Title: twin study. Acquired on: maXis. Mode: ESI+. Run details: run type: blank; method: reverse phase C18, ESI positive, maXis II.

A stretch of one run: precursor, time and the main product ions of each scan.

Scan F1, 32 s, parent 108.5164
| m/z | rel. int. |
|---|---|
| 87.0032 | 90 |
| 88.0226 | 15 |
| 94.0137 | 14 |
| 95.0088 | 8 |
| 96.0085 | 100 |
| 97.0082 | 31 |
| 97.9865 | 9 |
| 98.0086 | 40 |
| 99.0101 | 27 |
| 100.0105 | 13 |
| 105.0110 | 25 |
| 106.0146 | 86 |

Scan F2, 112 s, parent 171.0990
| m/z | rel. int. |
|---|---|
| 105.9740 | 9 |
| 129.9769 | 4 |
| 150.0138 | 8 |
| 152.9553 | 6 |
| 153.0832 | 9 |
| 167.0177 | 9 |
| 171.1004 | 100 |

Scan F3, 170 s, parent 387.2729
| m/z | rel. int. |
|---|---|
| 132.9412 | 14 |
| 132.9635 | 8 |
| 178.1207 | 8 |
| 195.0657 | 7 |
| 205.1310 | 100 |
| 206.1359 | 15 |
| 223.1397 | 6 |
| 240.0016 | 7 |
| 261.0652 | 12 |
| 320.9360 | 9 |
| 339.2199 | 5 |

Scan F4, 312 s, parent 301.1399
| m/z | rel. int. |
|---|---|
| 113.0577 | 6 |
| 169.9473 | 8 |
| 178.0217 | 7 |
| 208.9122 | 9 |
| 233.0612 | 10 |
| 247.0833 | 4 |
| 256.9930 | 3 |
| 278.0139 | 4 |
| 282.0722 | 12 |
| 294.0495 | 6 |
| 299.2086 | 10 |
| 299.2639 | 13 |
| 301.1415 | 100 |

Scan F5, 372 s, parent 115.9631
| m/z | rel. int. |
|---|---|
| 74.9346 | 34 |
| 92.9426 | 10 |
| 96.0079 | 9 |
| 97.0047 | 21 |
| 102.9501 | 10 |
| 106.0221 | 5 |
| 115.9617 | 100 |

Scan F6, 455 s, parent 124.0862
| m/z | rel. int. |
|---|---|
| 107.0563 | 9 |
| 124.0853 | 100 |

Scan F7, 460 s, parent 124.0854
| m/z | rel. int. |
|---|---|
| 123.0888 | 9 |
| 124.0276 | 23 |
| 124.0862 | 100 |

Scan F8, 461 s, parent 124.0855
| m/z | rel. int. |
|---|---|
| 83.0597 | 10 |
| 84.0480 | 4 |
| 124.0853 | 100 |

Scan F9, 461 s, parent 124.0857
| m/z | rel. int. |
|---|---|
| 83.0592 | 4 |
| 116.9684 | 6 |
| 124.0853 | 100 |

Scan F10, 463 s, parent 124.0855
| m/z | rel. int. |
|---|---|
| 83.0594 | 6 |
| 89.0010 | 7 |
| 98.0059 | 7 |
| 106.0132 | 7 |
| 107.0591 | 11 |
| 115.9617 | 4 |
| 124.0861 | 100 |

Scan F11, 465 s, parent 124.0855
| m/z | rel. int. |
|---|---|
| 98.0052 | 5 |
| 106.0137 | 11 |
| 107.0564 | 6 |
| 108.9348 | 3 |
| 124.0857 | 100 |

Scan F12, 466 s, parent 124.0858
| m/z | rel. int. |
|---|---|
| 83.0586 | 5 |
| 124.0858 | 100 |

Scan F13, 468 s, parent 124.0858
| m/z | rel. int. |
|---|---|
| 78.0298 | 6 |
| 83.0571 | 8 |
| 84.0427 | 16 |
| 88.9997 | 7 |
| 109.0086 | 7 |
| 112.0385 | 7 |
| 124.0855 | 100 |

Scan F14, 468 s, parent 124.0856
| m/z | rel. int. |
|---|---|
| 84.0646 | 8 |
| 107.0602 | 8 |
| 124.0873 | 100 |

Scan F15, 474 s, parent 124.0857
| m/z | rel. int. |
|---|---|
| 78.9977 | 6 |
| 98.0065 | 6 |
| 124.0865 | 100 |

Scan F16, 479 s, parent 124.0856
| m/z | rel. int. |
|---|---|
| 83.0623 | 4 |
| 84.0393 | 10 |
| 98.0063 | 6 |
| 124.0867 | 100 |

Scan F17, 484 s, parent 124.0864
| m/z | rel. int. |
|---|---|
| 83.0592 | 7 |
| 124.0871 | 100 |

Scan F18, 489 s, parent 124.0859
| m/z | rel. int. |
|---|---|
| 123.7435 | 4 |
| 123.9592 | 5 |
| 124.0370 | 11 |
| 124.0854 | 100 |
| 124.2751 | 5 |

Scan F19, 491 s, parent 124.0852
| m/z | rel. int. |
|---|---|
| 83.0604 | 3 |
| 97.0075 | 4 |
| 107.0584 | 3 |
| 124.0845 | 100 |

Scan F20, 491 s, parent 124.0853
| m/z | rel. int. |
|---|---|
| 112.0378 | 4 |
| 124.0863 | 100 |

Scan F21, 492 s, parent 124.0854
| m/z | rel. int. |
|---|---|
| 97.0732 | 4 |
| 124.0844 | 100 |

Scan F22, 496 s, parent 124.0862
| m/z | rel. int. |
|---|---|
| 84.0574 | 2 |
| 124.0855 | 100 |

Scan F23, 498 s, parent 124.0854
| m/z | rel. int. |
|---|---|
| 83.0607 | 9 |
| 124.0857 | 100 |

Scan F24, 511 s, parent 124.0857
| m/z | rel. int. |
|---|---|
| 107.0624 | 3 |
| 124.0856 | 100 |

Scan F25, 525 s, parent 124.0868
| m/z | rel. int. |
|---|---|
| 123.0923 | 6 |
| 124.0387 | 10 |
| 124.0857 | 100 |

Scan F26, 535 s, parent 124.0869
| m/z | rel. int. |
|---|---|
| 107.0615 | 3 |
| 124.0866 | 100 |

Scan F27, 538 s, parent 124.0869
| m/z | rel. int. |
|---|---|
| 83.0569 | 3 |
| 124.0877 | 100 |

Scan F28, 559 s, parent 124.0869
| m/z | rel. int. |
|---|---|
| 83.0607 | 7 |
| 124.0869 | 100 |

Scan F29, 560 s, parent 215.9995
| m/z | rel. int. |
|---|---|
| 87.9782 | 11 |
| 109.0954 | 11 |
| 133.9731 | 8 |
| 167.1310 | 13 |
| 172.0903 | 7 |
| 173.9895 | 100 |
| 176.0931 | 5 |
| 193.9934 | 9 |
| 197.1167 | 8 |
| 201.1248 | 10 |
| 214.1056 | 8 |
| 214.2537 | 5 |
| 215.9956 | 22 |

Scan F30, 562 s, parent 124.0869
| m/z | rel. int. |
|---|---|
| 83.0607 | 7 |
| 124.0873 | 100 |

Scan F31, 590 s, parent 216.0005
| m/z | rel. int. |
|---|---|
| 87.9768 | 69 |
| 173.9901 | 100 |
| 174.9970 | 11 |
| 198.1590 | 7 |
| 215.9993 | 5 |

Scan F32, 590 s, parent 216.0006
| m/z | rel. int. |
|---|---|
| 87.9769 | 74 |
| 105.9870 | 7 |
| 132.0449 | 7 |
| 136.0867 | 7 |
| 173.9900 | 100 |
| 174.9907 | 8 |
| 216.0009 | 25 |

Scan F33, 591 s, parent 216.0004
| m/z | rel. int. |
|---|---|
| 80.9410 | 10 |
| 81.0487 | 8 |
| 87.9773 | 33 |
| 136.0696 | 7 |
| 153.9380 | 5 |
| 154.0638 | 6 |
| 173.9893 | 100 |
| 175.9862 | 6 |
| 176.0760 | 8 |
| 214.2602 | 4 |
